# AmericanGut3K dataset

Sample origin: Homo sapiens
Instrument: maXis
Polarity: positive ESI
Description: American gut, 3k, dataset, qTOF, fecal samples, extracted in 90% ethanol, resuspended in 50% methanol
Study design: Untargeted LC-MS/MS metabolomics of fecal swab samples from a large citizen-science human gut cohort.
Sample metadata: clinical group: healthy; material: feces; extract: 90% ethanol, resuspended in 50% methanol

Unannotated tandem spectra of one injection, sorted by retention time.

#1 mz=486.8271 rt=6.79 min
Top (over 50%):
255.232
High (15 to 50%):
256.233
Mid (4 to 15%):
89.060 133.085 211.206 485.275

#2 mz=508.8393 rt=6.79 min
Top (over 50%):
227.201 255.232
High (15 to 50%):
256.238
Mid (4 to 15%):
89.059 133.087 177.114 228.206 447.273 500.327 507.289

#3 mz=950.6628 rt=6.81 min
Top (over 50%):
255.232
High (15 to 50%):
256.236 950.665
Mid (4 to 15%):
89.061 133.087

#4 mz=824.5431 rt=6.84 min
Top (over 50%):
824.543
Mid (4 to 15%):
255.231
Low (up to 4%):
256.236 257.238 595.331 820.587 821.594

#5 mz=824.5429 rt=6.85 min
Top (over 50%):
824.544
Low (up to 4%):
255.232 256.238 257.242 595.331 820.590 821.593

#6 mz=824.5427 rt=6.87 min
Top (over 50%):
824.543
Mid (4 to 15%):
256.236 820.593
Low (up to 4%):
133.085 255.232 257.240 595.330 821.595

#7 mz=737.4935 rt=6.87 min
Top (over 50%):
735.488
Mid (4 to 15%):
737.494

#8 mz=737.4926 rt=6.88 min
Top (over 50%):
735.487
Mid (4 to 15%):
737.493

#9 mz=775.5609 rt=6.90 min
Top (over 50%):
255.232
High (15 to 50%):
256.236 775.562
Mid (4 to 15%):
89.060 133.087 757.531

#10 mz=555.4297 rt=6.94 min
Top (over 50%):
255.232
High (15 to 50%):
256.236 537.400
Mid (4 to 15%):
538.403 555.429

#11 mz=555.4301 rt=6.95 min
Top (over 50%):
255.232
High (15 to 50%):
256.236 537.399
Mid (4 to 15%):
133.086 538.402 555.431

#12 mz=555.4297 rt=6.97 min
Top (over 50%):
255.232
High (15 to 50%):
256.236
Mid (4 to 15%):
133.086 537.400 538.403 555.430

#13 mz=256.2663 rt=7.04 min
Top (over 50%):
85.101 95.085 97.061 106.006 111.116 116.104 137.093 165.071
High (15 to 50%):
189.966 213.111

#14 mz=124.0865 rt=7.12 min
Top (over 50%):
124.086
High (15 to 50%):
123.093

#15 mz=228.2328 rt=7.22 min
Top (over 50%):
228.231
Mid (4 to 15%):
90.978

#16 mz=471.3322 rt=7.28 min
Top (over 50%):
471.329
High (15 to 50%):
469.311
Mid (4 to 15%):
119.088 174.119 180.982 183.177 195.117 214.168 268.187 268.878 291.233 348.259 387.205 427.261 441.367 455.359 469.235
Low (up to 4%):
273.207

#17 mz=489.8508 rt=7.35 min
Top (over 50%):
283.262
High (15 to 50%):
284.266
Mid (4 to 15%):
89.060 133.084 171.142 177.113

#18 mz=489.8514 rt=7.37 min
Top (over 50%):
283.263
High (15 to 50%):
284.266
Mid (4 to 15%):
89.060 133.085 171.138 177.113 199.173 239.238 488.297

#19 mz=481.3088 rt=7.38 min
Top (over 50%):
283.263 481.308
Mid (4 to 15%):
89.060 133.086 177.112 284.268 479.336
Low (up to 4%):
221.140 239.236

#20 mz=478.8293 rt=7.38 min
Top (over 50%):
283.263
High (15 to 50%):
133.085
Mid (4 to 15%):
89.060 177.112 284.267

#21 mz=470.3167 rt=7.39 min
Top (over 50%):
283.265
High (15 to 50%):
284.267
Mid (4 to 15%):
89.060 127.148 133.084 177.114 188.105 210.117 239.236 283.220 470.317

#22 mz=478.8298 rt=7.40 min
Top (over 50%):
283.264
High (15 to 50%):
89.060 284.269
Mid (4 to 15%):
87.043 133.085 177.113 255.234 351.199

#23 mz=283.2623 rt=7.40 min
Top (over 50%):
283.265
Mid (4 to 15%):
100.080 124.083 135.117 242.280 265.256
Low (up to 4%):
83.084 85.102 185.139

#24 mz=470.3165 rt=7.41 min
Top (over 50%):
283.264
High (15 to 50%):
284.266
Mid (4 to 15%):
89.060 95.087 133.085 134.089 177.115 239.242 470.317

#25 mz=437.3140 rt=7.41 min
Top (over 50%):
283.264
High (15 to 50%):
89.060 133.088 284.268
Mid (4 to 15%):
81.069 97.102 98.986 177.113 221.137 235.243 239.238 435.264 435.304

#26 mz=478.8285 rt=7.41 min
Top (over 50%):
283.264
High (15 to 50%):
133.083 255.230 284.268
Mid (4 to 15%):
89.059 175.100 177.112 188.104 239.236 256.240 265.166 470.322

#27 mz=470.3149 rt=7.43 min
Top (over 50%):
283.265
High (15 to 50%):
284.267
Mid (4 to 15%):
85.100 87.046 95.087 123.117 133.091 137.131 177.111 195.144 239.237 351.215 470.319

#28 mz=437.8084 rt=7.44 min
Top (over 50%):
283.264 284.267
High (15 to 50%):
89.061 98.985
Mid (4 to 15%):
80.055 83.087 97.104 119.046 125.133 131.074 155.098 155.186 171.135 177.118 239.236 262.114 378.263 435.263

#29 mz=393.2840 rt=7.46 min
Top (over 50%):
133.086 283.259
High (15 to 50%):
221.134 239.233 284.268 390.749
Mid (4 to 15%):
79.055 81.068 85.103 89.057 91.056 123.119 135.102 219.095 239.214 277.097 283.198 327.179

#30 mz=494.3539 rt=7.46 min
Top (over 50%):
309.281
High (15 to 50%):
89.061 133.089 255.232 283.258
Mid (4 to 15%):
89.079 132.080 145.102 146.101 157.089 171.134 177.104 237.802 256.235 259.242 309.235 440.251 449.344

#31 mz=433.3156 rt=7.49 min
Top (over 50%):
255.234
Mid (4 to 15%):
97.104 98.987 159.118 174.000 191.095 214.989 218.026 221.229 256.232 257.240 261.226 262.219 283.257 286.204 356.286 415.347 433.319

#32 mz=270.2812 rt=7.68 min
Top (over 50%):
270.280
Low (up to 4%):
85.103 228.118 259.063

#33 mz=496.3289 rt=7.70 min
Top (over 50%):
283.265
High (15 to 50%):
284.269 496.325
Mid (4 to 15%):
89.058 117.090 133.085 177.108 239.150 243.124 285.267 370.291 477.383 478.387

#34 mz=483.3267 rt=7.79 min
Top (over 50%):
481.351

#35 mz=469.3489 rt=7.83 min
Top (over 50%):
469.351
High (15 to 50%):
466.321
Mid (4 to 15%):
87.042 103.073 109.091 133.086 135.119 151.155 177.093 193.194 239.151 285.269 291.294 454.311 466.291 466.388 466.530 467.220

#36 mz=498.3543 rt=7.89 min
Top (over 50%):
311.295
High (15 to 50%):
89.061 133.085 312.297
Mid (4 to 15%):
87.048 95.083 97.103 98.989 102.065 109.099 155.101 162.123 177.113 195.094 265.167 313.296 495.311 496.380

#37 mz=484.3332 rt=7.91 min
Top (over 50%):
311.296
High (15 to 50%):
89.061 267.267 312.301
Mid (4 to 15%):
117.089 131.073 133.088 134.092 166.092 171.143 177.113 188.098 210.114 232.128 311.250 343.240 437.250 481.283

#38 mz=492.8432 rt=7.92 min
Top (over 50%):
311.296
High (15 to 50%):
89.060 133.087 312.299
Mid (4 to 15%):
131.071 177.112 221.137

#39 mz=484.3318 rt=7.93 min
Top (over 50%):
311.295
High (15 to 50%):
312.295
Mid (4 to 15%):
81.033 89.061 109.104 117.092 133.084 188.107 267.264 481.254

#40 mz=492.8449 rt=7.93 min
Top (over 50%):
311.296
High (15 to 50%):
312.297
Mid (4 to 15%):
89.061 133.086 177.109 221.135 227.200 297.282

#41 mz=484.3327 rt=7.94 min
Top (over 50%):
311.296
High (15 to 50%):
312.298
Mid (4 to 15%):
89.059 95.087 133.084 166.089 267.269

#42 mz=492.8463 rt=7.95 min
Top (over 50%):
311.295
High (15 to 50%):
89.060 133.087
Mid (4 to 15%):
177.114 221.138 312.300

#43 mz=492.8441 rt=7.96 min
Top (over 50%):
311.293
High (15 to 50%):
89.061 133.087 312.301
Mid (4 to 15%):
177.112 283.175 297.274

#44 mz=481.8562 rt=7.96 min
Top (over 50%):
311.294
High (15 to 50%):
89.060
Mid (4 to 15%):
133.088 177.108 188.106 267.273 312.297 421.239 479.277

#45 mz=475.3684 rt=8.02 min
Top (over 50%):
311.294
High (15 to 50%):
312.299
Mid (4 to 15%):
89.058 98.986 133.085 163.098 283.263 311.250 473.311

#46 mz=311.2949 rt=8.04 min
Top (over 50%):
311.297
Low (up to 4%):
88.074 93.067 95.084 115.075 121.023 121.101 123.117 154.048 212.271 242.291 270.278

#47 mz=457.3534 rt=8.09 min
Top (over 50%):
311.297
Mid (4 to 15%):
81.070 85.028 117.087 188.107 247.719 249.259 312.293 344.197 454.328 455.326

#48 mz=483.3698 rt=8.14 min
Top (over 50%):
483.365
Mid (4 to 15%):
97.102 114.050 167.120 169.190 199.168 238.171 247.243 311.292 409.960 452.180 480.363 480.565 481.360
Low (up to 4%):
213.143 267.052 305.250 464.387

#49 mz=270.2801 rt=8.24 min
Top (over 50%):
270.281
Mid (4 to 15%):
85.102 218.870
Low (up to 4%):
84.077 97.104 151.150

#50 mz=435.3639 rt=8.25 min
Top (over 50%):
98.985 311.296
High (15 to 50%):
312.298
Mid (4 to 15%):
164.985 179.000 195.001 213.999 267.182 417.354 433.289

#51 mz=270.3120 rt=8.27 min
Top (over 50%):
270.316
Mid (4 to 15%):
83.049 85.101 95.085 147.120 149.059 164.050 213.112 252.169
Low (up to 4%):
124.086 156.007

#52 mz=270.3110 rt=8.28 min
Top (over 50%):
270.314
Mid (4 to 15%):
84.083 85.102 196.200
Low (up to 4%):
127.111 242.246

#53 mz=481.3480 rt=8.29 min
Top (over 50%):
481.350
High (15 to 50%):
199.174 311.294
Mid (4 to 15%):
107.086 312.289 313.261 339.300 359.299 363.139 463.391 478.326 479.193 479.338

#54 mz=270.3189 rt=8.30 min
Top (over 50%):
270.317
Mid (4 to 15%):
83.083 149.131 251.174
Low (up to 4%):
85.102 223.132 254.288

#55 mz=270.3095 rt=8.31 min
Top (over 50%):
95.090 124.088 137.095 146.073 159.119 227.263

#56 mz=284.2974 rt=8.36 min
Top (over 50%):
284.296
Mid (4 to 15%):
88.076 113.134 124.115 133.087 139.115 152.058 163.151 176.061 195.169 242.286 265.974 267.283

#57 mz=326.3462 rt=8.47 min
Top (over 50%):
284.294 326.344
Mid (4 to 15%):
84.079 136.087 165.132 222.997 266.287 284.238 284.343 285.292 310.318 324.335

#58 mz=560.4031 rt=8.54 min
Top (over 50%):
557.440
High (15 to 50%):
117.093 175.132 558.441
Mid (4 to 15%):
115.113 173.155 233.178 283.266 311.293 557.342

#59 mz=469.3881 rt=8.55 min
Top (over 50%):
469.389
High (15 to 50%):
466.533
Mid (4 to 15%):
133.087 467.342 467.537
Low (up to 4%):
115.077 135.113 172.929 187.144 227.195 240.943 283.245 321.280 363.016 406.774 421.341 440.806 467.251

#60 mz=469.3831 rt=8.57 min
Top (over 50%):
469.386
High (15 to 50%):
467.326 467.538
Mid (4 to 15%):
89.058 133.086 152.096 243.133 262.112 267.143 372.209 451.337 466.544
Low (up to 4%):
119.089 299.254 466.374 467.079 467.256 467.436

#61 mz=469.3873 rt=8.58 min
Top (over 50%):
469.388
High (15 to 50%):
466.532 467.339
Mid (4 to 15%):
121.059 162.908 239.149 243.290 447.737 466.277 467.552
Low (up to 4%):
86.106 110.096 152.139 203.128 327.209 342.766 393.846 467.511

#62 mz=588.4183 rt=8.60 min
Top (over 50%):
227.200
High (15 to 50%):
585.433 586.435
Mid (4 to 15%):
89.060 133.083 210.819 222.150 228.210 255.229 310.315 345.356 526.374 531.347 586.045 586.918

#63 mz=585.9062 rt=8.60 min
Top (over 50%):
227.201
High (15 to 50%):
199.168 228.204 582.913
Mid (4 to 15%):
87.044 89.062 133.085 137.131 177.125 215.132 229.206 311.294 343.331 359.278 583.383 583.415 583.927 585.903

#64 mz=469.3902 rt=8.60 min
Top (over 50%):
469.387
High (15 to 50%):
466.527
Mid (4 to 15%):
133.084 135.119 158.966 189.133 205.111 271.246 384.735 421.354 466.436 467.337 467.494 467.536
Low (up to 4%):
127.026 163.091 213.238 467.276

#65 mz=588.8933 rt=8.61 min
Top (over 50%):
227.202
High (15 to 50%):
228.208 585.908 588.885
Mid (4 to 15%):
86.061 89.060 117.087 133.086 229.207 255.232 486.304 585.434 586.406 586.438

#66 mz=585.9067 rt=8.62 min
Top (over 50%):
227.201
High (15 to 50%):
585.910
Mid (4 to 15%):
89.060 115.113 117.091 199.129 199.166 228.205 229.209 255.235 271.228 283.271 301.206 312.301 345.355 582.872 583.412

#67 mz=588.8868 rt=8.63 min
Top (over 50%):
227.201 588.888
High (15 to 50%):
228.203 586.414
Mid (4 to 15%):
115.075 115.114 117.091 133.089 173.157 199.167 229.205 233.184 255.229 311.290 323.234 585.450 585.909 586.897

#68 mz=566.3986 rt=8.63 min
Top (over 50%):
227.202
High (15 to 50%):
228.207 310.305
Mid (4 to 15%):
89.060 123.125 199.135 199.164 233.174 281.302 282.250 282.279 309.281 311.290 324.246 329.814 563.383

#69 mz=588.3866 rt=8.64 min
Top (over 50%):
227.199 588.385
Mid (4 to 15%):
117.092 175.132 183.175 228.203 310.307 585.908 586.410
Low (up to 4%):
87.042 133.083 173.160 199.168 255.238 271.228 389.767

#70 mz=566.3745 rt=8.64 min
Top (over 50%):
227.202 566.375
Mid (4 to 15%):
79.053 117.093 133.092 227.170 228.208 282.280 283.274 284.269 299.306 311.292 528.669 563.364 563.403 563.899 564.397

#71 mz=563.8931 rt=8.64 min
Top (over 50%):
227.200
High (15 to 50%):
282.279
Mid (4 to 15%):
89.060 106.948 117.090 133.084 228.200 258.149 310.309 311.306 561.322 562.369

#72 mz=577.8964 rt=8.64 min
Top (over 50%):
227.201 339.324
High (15 to 50%):
228.202
Mid (4 to 15%):
81.030 89.063 130.085 175.129 206.141 211.223 240.175 334.242 340.321 352.253 413.240 433.804 477.392 575.373 575.725

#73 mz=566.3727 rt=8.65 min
Top (over 50%):
227.202 566.373
Mid (4 to 15%):
133.088 177.113 199.170 228.202 255.234 282.280 283.263 310.313 311.311 563.903 564.400

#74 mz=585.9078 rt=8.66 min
Top (over 50%):
227.200
High (15 to 50%):
585.910
Mid (4 to 15%):
101.097 115.108 117.090 175.130 177.113 199.167 228.206 255.231 583.919
